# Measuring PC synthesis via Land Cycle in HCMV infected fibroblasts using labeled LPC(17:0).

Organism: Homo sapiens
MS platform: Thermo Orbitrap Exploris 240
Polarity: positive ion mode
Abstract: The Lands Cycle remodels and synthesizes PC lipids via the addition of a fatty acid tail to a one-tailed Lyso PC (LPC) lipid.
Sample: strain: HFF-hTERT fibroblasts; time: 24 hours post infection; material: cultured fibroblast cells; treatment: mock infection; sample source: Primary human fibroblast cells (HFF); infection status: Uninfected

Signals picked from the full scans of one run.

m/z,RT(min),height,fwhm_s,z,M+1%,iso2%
638.608,7.05,4.4e5,6,-,-,-
678.543,7.05,4.2e5,9,-,-,-
933.545,7.05,4.0e5,6,-,-,-
792.610,7.05,3.9e5,8,-,-,-
743.586,7.05,3.0e5,4,-,-,-
716.558,7.05,2.9e5,5,-,-,-
530.423,7.05,2.9e5,11,-,-,-
909.544,7.05,2.0e5,4,-,-,-
240.268,7.06,6.5e5,3,-,-,-
815.709,7.06,5.6e5,3,-,-,-
990.701,7.06,3.8e5,3,-,-,-
819.572,7.06,3.7e5,9,-,-,-
677.583,7.07,5.5e5,8,1,46,-
534.524,7.07,4.5e5,4,-,-,-
536.165,7.07,2.6e5,11,-,-,-
537.507,7.08,7.3e5,4,-,-,-
1483.936,7.08,7.3e5,7,1,76,-
1466.910,7.08,6.9e5,6,1,110,48
418.259,7.08,4.4e5,12,-,-,-
823.601,7.08,3.0e5,9,-,-,-
637.625,7.08,2.9e5,4,-,-,-
687.202,7.08,2.4e5,36,-,-,-
818.570,7.09,5.8e5,11,-,-,-
801.545,7.09,2.6e5,13,-,-,-
786.504,7.11,7.8e5,5,-,-,-
484.269,7.11,4.3e5,14,-,-,-
1259.796,7.11,4.2e5,3,1,94,-
803.559,7.11,4.1e5,24,-,-,-
466.259,7.11,2.7e5,11,-,-,-
824.543,7.11,2.2e5,12,-,-,-
1490.117,7.12,4.2e5,6,-,-,-
370.355,7.12,3.9e5,4,-,-,-
798.527,7.13,7.4e5,12,-,-,-
436.269,7.13,6.8e5,6,-,-,-
209.117,7.13,3.5e5,19,-,-,-
790.546,7.13,3.2e5,17,-,-,-
404.207,7.13,3.0e5,12,-,-,-
554.514,7.14,8.1e5,2,-,-,-
478.316,7.14,6.0e5,6,-,-,-
800.574,7.14,3.2e5,4,-,-,-
812.607,7.14,2.8e5,10,-,-,-
422.218,7.14,2.1e5,6,-,-,-
1281.859,7.15,5.2e5,2,-,-,-
800.543,7.15,5.1e5,9,-,-,-
394.347,7.15,2.4e5,7,-,-,-
762.503,7.16,5.9e5,6,-,-,-
686.201,7.16,5.3e5,27,-,-,-
805.554,7.16,4.4e5,15,-,-,-
904.598,7.16,4.2e5,5,-,-,-
419.315,7.16,2.6e5,4,-,-,-
524.504,7.17,6.8e5,2,-,-,-
744.495,7.17,6.0e5,4,1,59,-
714.543,7.17,4.0e5,13,-,-,-
822.588,7.17,3.1e5,8,-,-,-
925.578,7.19,5.7e5,5,-,-,-
913.577,7.19,5.6e5,6,1,71,-
704.557,7.19,5.2e5,7,1,64,-
796.526,7.19,3.6e5,6,-,-,-
812.516,7.20,6.3e5,4,-,-,-
743.605,7.20,5.7e5,10,1,58,-
842.627,7.20,3.7e5,3,-,-,-
520.363,7.20,3.4e5,4,-,-,-
644.570,7.20,3.1e5,5,-,-,-
892.596,7.20,3.0e5,13,-,-,-
631.566,7.21,6.1e5,5,1,59,-
1516.130,7.21,4.9e5,5,1,69,-
702.542,7.21,2.9e5,10,-,-,-
563.503,7.23,6.3e5,7,-,-,-
817.724,7.23,5.5e5,4,-,-,-
1450.085,7.24,4.5e5,5,-,-,-
1484.151,7.24,2.8e5,4,-,-,-
554.550,7.25,4.4e5,4,-,-,-
745.603,7.25,3.0e5,5,-,-,-
962.677,7.26,6.5e5,4,-,-,-
837.616,7.26,5.6e5,3,-,-,-
1497.163,7.27,7.4e5,6,1,139,-
1504.130,7.27,7.1e5,9,1,80,-
1510.166,7.27,5.4e5,6,-,-,-
896.622,7.27,5.2e5,5,-,-,-
540.535,7.27,3.9e5,6,-,-,-
413.266,7.27,3.6e5,9,-,-,-
802.559,7.27,3.3e5,13,-,-,-
1492.129,7.29,6.8e5,6,-,-,-
755.613,7.29,6.3e5,7,-,-,-
399.178,7.29,5.9e5,7,-,-,-
759.222,7.29,5.7e5,13,-,-,-
730.573,7.29,5.0e5,5,-,-,-
774.554,7.30,4.4e5,6,2,107,-
1494.140,7.31,5.2e5,3,-,-,-
837.544,7.32,6.9e5,10,-,-,-
1251.830,7.32,5.8e5,4,-,-,-
587.507,7.33,3.6e5,7,-,-,-
771.067,7.34,6.3e5,5,-,-,-
1498.084,7.34,5.0e5,7,-,-,-
1476.102,7.34,4.3e5,5,1,107,-
589.519,7.35,5.8e5,6,-,-,-
1106.758,7.35,4.8e5,5,-,-,-
675.515,7.35,4.6e5,8,-,-,-
831.660,7.35,3.3e5,4,-,-,-
484.269,7.35,3.0e5,4,-,-,-
1503.118,7.36,4.9e5,4,-,-,-
840.574,7.36,4.3e5,7,-,-,-
836.607,7.37,5.2e5,6,-,-,-
862.555,7.37,4.5e5,5,-,-,-
847.599,7.38,6.8e5,7,-,-,-
1508.071,7.38,4.6e5,4,-,-,-
209.117,7.38,3.8e5,5,-,-,-
794.596,7.38,3.4e5,4,-,-,-
579.403,7.39,3.5e5,5,-,-,-
1485.073,7.39,3.5e5,4,-,-,-
425.362,7.40,7.8e5,9,-,-,-
818.567,7.40,6.6e5,6,-,-,-
934.638,7.41,7.2e5,5,1,44,-
338.342,7.42,5.8e5,8,-,-,-
1521.099,7.42,4.4e5,3,-,-,-
679.598,7.43,6.6e5,4,-,-,-
264.269,7.43,5.1e5,3,-,-,-
625.624,7.44,7.0e5,3,-,-,-
1443.061,7.45,6.9e5,2,-,-,-
820.642,7.46,6.4e5,7,-,-,-
850.554,7.48,7.5e5,10,-,-,-
1458.054,7.48,6.1e5,3,-,-,-
760.221,7.48,5.1e5,15,-,-,-
1543.148,7.50,7.1e5,8,-,-,-
783.069,7.52,6.2e5,5,-,-,-
798.539,7.53,8.0e5,10,-,-,-
1287.828,7.55,7.1e5,3,-,-,-
398.335,7.55,4.9e5,11,-,-,-
845.674,7.58,6.7e5,4,-,-,-
833.587,7.58,6.7e5,6,-,-,-
1559.180,7.59,4.1e5,4,-,-,-
816.576,7.60,5.9e5,9,-,-,-
717.592,7.60,5.6e5,5,-,-,-
1551.126,7.61,5.7e5,5,-,-,-
704.522,7.61,3.9e5,6,-,-,-
530.441,7.62,7.0e5,15,-,-,-
796.077,7.62,7.0e5,4,-,-,-
587.507,7.62,5.2e5,11,-,-,-
780.590,7.62,4.6e5,4,-,-,-
1536.103,7.63,6.1e5,3,1,105,-
1513.195,7.64,6.4e5,4,-,-,-
757.592,7.64,4.8e5,16,-,-,-
627.535,7.64,4.3e5,6,-,-,-
771.637,7.65,5.7e5,7,-,-,-
824.557,7.66,6.0e5,6,-,-,-
876.570,7.66,5.5e5,5,-,-,-
676.528,7.66,4.9e5,6,-,-,-
257.267,7.68,6.1e5,11,-,-,-
574.517,7.69,6.2e5,3,-,-,-
842.591,7.69,4.6e5,19,-,-,-
643.570,7.69,3.7e5,6,-,-,-
778.536,7.70,6.7e5,4,-,-,-
1493.132,7.70,5.9e5,4,-,-,-
1500.098,7.70,4.0e5,3,1,147,-
1540.132,7.71,5.9e5,7,1,81,-
744.634,7.71,5.3e5,2,-,-,-
596.566,7.71,3.7e5,2,-,-,-
1487.087,7.72,8.2e5,4,-,-,-
592.538,7.72,7.9e5,4,-,-,-
1122.788,7.72,5.7e5,4,-,-,-
1561.195,7.73,7.6e5,5,1,90,-
1539.209,7.73,7.6e5,5,-,-,-
734.597,7.73,6.4e5,11,-,-,-
821.625,7.73,6.1e5,10,-,-,-
816.549,7.73,4.9e5,2,-,-,-
821.589,7.73,4.8e5,11,-,-,-
741.560,7.73,3.7e5,5,-,-,-
1533.160,7.74,8.0e5,3,1,111,-
1549.198,7.74,7.5e5,7,-,-,-
841.648,7.74,7.0e5,3,-,-,-
1492.123,7.74,3.7e5,5,-,-,-
817.588,7.75,7.4e5,10,-,-,-
1505.166,7.75,5.6e5,5,1,141,-
1476.135,7.75,5.4e5,4,1,74,-
1434.091,7.75,4.9e5,3,-,-,-
818.643,7.75,4.5e5,5,-,-,-
536.165,7.75,4.1e5,9,-,-,-
799.098,7.76,5.5e5,12,-,-,-
823.669,7.76,5.2e5,16,-,-,-
797.085,7.76,5.2e5,5,-,-,-
806.607,7.76,5.0e5,9,-,-,-
1151.814,7.77,5.8e5,4,1,65,-
685.617,7.77,3.8e5,6,-,-,-
1504.148,7.78,5.2e5,3,-,-,-
802.115,7.79,6.6e5,4,-,-,-
705.561,7.79,6.0e5,7,-,-,-
789.110,7.79,5.2e5,7,-,-,-
814.559,7.79,3.0e5,6,-,-,-
806.570,7.79,2.7e5,7,-,-,-
620.494,7.80,6.5e5,4,-,-,-
865.573,7.80,4.6e5,6,-,-,-
641.546,7.80,3.7e5,6,-,-,-
869.600,7.81,8.2e5,12,1,58,-
800.102,7.81,5.0e5,5,-,-,-
864.570,7.82,5.1e5,12,-,-,-
1195.824,7.82,3.3e5,3,-,-,-
483.272,7.82,2.4e5,10,-,-,-
742.536,7.83,6.2e5,4,1,62,-
419.316,7.83,2.9e5,20,-,-,-
371.101,7.83,2.4e5,22,-,-,-
338.342,7.84,4.5e5,853,-,-,-
570.509,7.84,3.6e5,4,-,-,-
575.464,7.84,2.9e5,6,-,-,-
781.555,7.85,4.2e5,4,-,-,-
654.603,7.85,3.9e5,7,-,-,-
863.635,7.85,3.4e5,11,-,-,-
576.533,7.86,7.8e5,4,-,-,-
1110.788,7.88,4.4e5,5,-,-,-
731.578,7.88,2.4e5,7,-,-,-
793.598,7.88,2.2e5,4,-,-,-
607.433,7.89,7.5e5,4,1,35,-
690.543,7.89,5.2e5,7,1,50,-
1159.929,7.89,3.7e5,3,1,103,-
668.582,7.89,3.3e5,4,-,-,-
437.273,7.89,2.1e5,7,-,-,-
600.520,7.90,3.7e5,12,-,-,-
796.523,7.90,2.8e5,6,-,-,-
814.533,7.90,2.4e5,7,-,-,-
1500.131,7.90,2.1e5,4,-,-,-
613.515,7.91,4.1e5,7,1,48,-
1522.117,7.91,2.8e5,4,1,96,-
692.559,7.92,5.4e5,4,1,51,-
569.477,7.92,4.6e5,5,-,-,-
852.570,7.92,2.1e5,10,-,-,-
1566.141,7.92,1.9e5,6,-,-,-
562.410,7.92,1.5e5,6,-,-,-
454.397,7.92,1.4e5,4,-,-,-
820.655,7.92,1.3e5,6,-,-,-
629.554,7.93,8.2e5,6,1,36,-
1122.787,7.93,8.1e5,4,1,60,38
1514.112,7.93,7.5e5,4,1,72,108
1158.785,7.93,7.3e5,3,1,51,44
946.718,7.93,7.1e5,5,1,71,-
605.550,7.93,7.0e5,6,1,62,-
1136.802,7.93,6.8e5,5,1,70,-
862.633,7.93,6.5e5,13,-,-,-
1339.882,7.93,6.0e5,5,1,82,52
1498.120,7.93,5.9e5,3,1,55,-
1144.769,7.93,5.6e5,4,1,70,-
588.532,7.93,5.4e5,4,-,-,-
1538.115,7.93,5.0e5,3,1,89,84
758.650,7.93,4.8e5,2,-,-,-
667.671,7.93,4.5e5,4,1,53,-
968.701,7.93,4.4e5,4,1,73,-
520.363,7.93,3.2e5,25,-,-,-
771.641,7.93,1.7e5,4,-,-,-
1492.129,7.94,7.8e5,3,1,109,60
790.533,7.95,6.5e5,6,1,43,-
847.690,7.95,4.8e5,8,1,66,-
818.604,7.95,3.6e5,15,1,70,-
1558.170,7.95,2.6e5,4,-,-,-
858.522,7.95,1.6e5,6,-,-,-
642.602,7.96,6.5e5,4,-,-,-
850.631,7.96,4.3e5,9,1,57,-
784.524,7.96,3.6e5,4,-,-,-
601.481,7.96,3.1e5,7,-,-,-
1535.182,7.96,2.8e5,4,-,-,-
1542.140,7.96,2.7e5,5,1,129,-
279.159,7.96,1.9e5,7,-,-,-
799.634,7.96,1.8e5,7,-,-,-
707.543,7.96,1.5e5,4,-,-,-
464.264,7.96,1.3e5,9,-,-,-
596.525,7.97,4.7e5,8,1,55,-
313.274,7.97,1.7e5,5,-,-,-
1073.856,7.97,1.6e5,5,-,-,-
563.464,7.98,5.3e5,4,1,29,-
818.566,7.98,4.6e5,7,1,74,-
572.488,7.98,2.4e5,4,-,-,-
763.729,7.98,2.2e5,4,-,-,-
523.472,7.99,6.4e5,6,1,40,-
800.557,7.99,6.4e5,6,1,45,-
1148.803,7.99,5.7e5,4,1,63,-
1170.785,7.99,3.2e5,5,1,89,-
643.606,7.99,3.0e5,4,-,-,-
828.577,7.99,1.8e5,6,-,-,-
561.488,7.99,1.7e5,7,-,-,-
700.254,7.99,1.3e5,6,-,-,-
422.218,7.99,1.3e5,3,-,-,-
767.579,8.01,5.7e5,6,-,-,-
771.653,8.01,3.0e5,4,-,-,-
523.520,8.01,1.8e5,3,-,-,-
824.107,8.02,1.5e5,10,-,-,-
843.663,8.03,2.9e5,12,1,78,-
680.619,8.03,2.5e5,7,-,-,-
888.648,8.03,2.1e5,10,-,-,-
842.591,8.03,2.0e5,7,-,-,-
806.605,8.03,1.7e5,4,-,-,-
602.485,8.03,1.5e5,7,-,-,-
834.653,8.04,6.9e5,9,-,-,-
826.574,8.04,4.5e5,6,1,45,-
895.576,8.04,4.3e5,9,-,-,-
872.569,8.04,2.9e5,5,-,-,-
744.556,8.04,2.7e5,6,-,-,-
816.548,8.04,1.9e5,9,1,73,-
828.692,8.04,1.8e5,4,-,-,-
884.619,8.04,1.6e5,6,-,-,-
574.555,8.04,1.4e5,6,-,-,-
946.574,8.04,1.4e5,9,-,-,-
798.092,8.04,1.4e5,5,-,-,-
806.567,8.05,7.4e5,5,1,48,-
811.100,8.05,4.1e5,8,-,-,-
868.557,8.05,4.0e5,11,1,40,-
860.614,8.05,3.3e5,8,-,-,-
800.107,8.05,3.2e5,7,1,38,-
831.694,8.05,2.0e5,6,-,-,-
848.615,8.05,1.5e5,12,-,-,-
850.675,8.05,1.3e5,4,-,-,-
812.543,8.06,3.4e5,15,-,-,-
756.553,8.06,2.3e5,6,-,-,-
339.345,8.06,1.1e5,44,-,-,-
616.533,8.07,3.5e5,2,1,31,-
634.541,8.07,3.5e5,6,-,-,-
896.579,8.07,2.8e5,9,-,-,-
515.413,8.07,2.6e5,4,-,-,-
883.618,8.07,2.1e5,7,-,-,-
897.786,8.07,2.0e5,3,-,-,-
778.655,8.07,1.9e5,5,-,-,-
718.634,8.07,1.6e5,8,1,54,-
577.519,8.07,1.3e5,4,-,-,-
809.650,8.08,2.6e5,7,-,-,-
532.439,8.08,2.6e5,4,-,-,-
861.618,8.08,1.4e5,6,-,-,-
669.622,8.09,5.2e5,7,1,30,-
1124.803,8.09,2.4e5,4,1,104,-
905.604,8.09,1.6e5,11,-,-,-
813.546,8.09,1.6e5,11,-,-,-
838.559,8.09,1.3e5,6,-,-,-
775.631,8.09,1.2e5,5,-,-,-
605.454,8.09,1.0e5,5,-,-,-
670.691,8.09,8.4e4,2,-,-,-
821.649,8.10,8.2e5,9,1,46,-
549.488,8.10,7.0e5,7,1,45,-
1146.784,8.10,2.0e5,4,-,-,-
639.496,8.10,1.6e5,7,-,-,-
617.513,8.10,1.5e5,6,-,-,-
311.258,8.10,1.3e5,11,-,-,-
590.548,8.11,2.3e5,4,-,-,-
866.587,8.11,8.8e4,16,-,-,-
704.558,8.12,3.6e5,6,1,51,-
766.655,8.12,2.5e5,4,-,-,-
669.687,8.12,2.1e5,4,-,-,-
654.604,8.12,1.9e5,7,1,63,-
562.410,8.12,1.4e5,7,-,-,-
726.661,8.12,1.4e5,14,-,-,-
712.625,8.12,1.3e5,4,-,-,-
550.352,8.12,1.2e5,17,-,-,-
471.214,8.12,1.2e5,6,-,-,-
489.415,8.12,9.9e4,9,-,-,-
996.731,8.12,8.4e4,3,-,-,-
784.621,8.13,6.0e5,14,1,55,-
798.539,8.13,3.4e5,11,1,58,-
743.577,8.13,3.1e5,14,-,-,-
1172.801,8.13,1.9e5,4,-,-,-
726.541,8.13,1.6e5,7,-,-,-
974.749,8.13,1.5e5,4,-,-,-
849.618,8.13,1.3e5,6,-,-,-
429.089,8.13,1.1e5,42,-,-,-
299.062,8.13,9.6e4,14,-,-,-
277.180,8.13,5.8e4,4,-,-,-
838.685,8.14,3.1e5,7,-,-,-
1150.819,8.14,2.3e5,4,1,70,-
618.582,8.14,1.2e5,3,-,-,-
221.117,8.14,9.9e4,9,-,-,-
251.164,8.14,9.7e4,7,-,-,-
881.678,8.14,6.4e4,4,-,-,-
757.593,8.15,3.9e5,6,-,-,-
1153.829,8.15,2.9e5,5,1,62,-
960.735,8.15,2.5e5,4,1,63,-
904.601,8.15,2.0e5,10,-,-,-
982.716,8.15,1.6e5,4,1,57,-
889.644,8.15,1.2e5,8,-,-,-
804.548,8.15,9.3e4,4,-,-,-
646.613,8.15,9.2e4,3,-,-,-
772.665,8.16,4.5e5,4,-,-,-
706.574,8.16,3.2e5,5,1,54,-
1226.770,8.16,7.4e4,2,-,-,-
1118.793,8.16,7.0e4,4,-,-,-
1202.792,8.17,2.3e5,4,1,45,-
341.269,8.17,7.3e4,4,-,-,-
1237.923,8.17,7.3e4,4,-,-,-
562.556,8.18,4.5e5,4,1,34,-
1184.799,8.18,4.3e5,3,-,-,-
853.649,8.18,3.8e5,12,-,-,-
823.639,8.18,2.8e5,14,-,-,-
580.566,8.18,2.2e5,4,-,-,-
706.634,8.18,1.5e5,4,-,-,-
792.565,8.18,1.4e5,5,-,-,-
839.689,8.18,1.2e5,7,-,-,-
498.400,8.18,8.6e4,4,-,-,-
1162.819,8.19,5.0e5,5,1,87,33
864.648,8.19,5.0e5,15,-,-,-
658.541,8.19,9.5e4,4,-,-,-
531.461,8.19,8.6e4,6,-,-,-
840.573,8.19,8.1e4,6,-,-,-
701.410,8.20,3.2e5,5,1,59,-
581.561,8.20,2.5e5,4,-,-,-
615.572,8.20,2.1e5,6,-,-,-
622.540,8.20,9.8e4,11,-,-,-
393.291,8.20,8.9e4,5,-,-,-
569.367,8.20,6.5e4,13,-,-,-
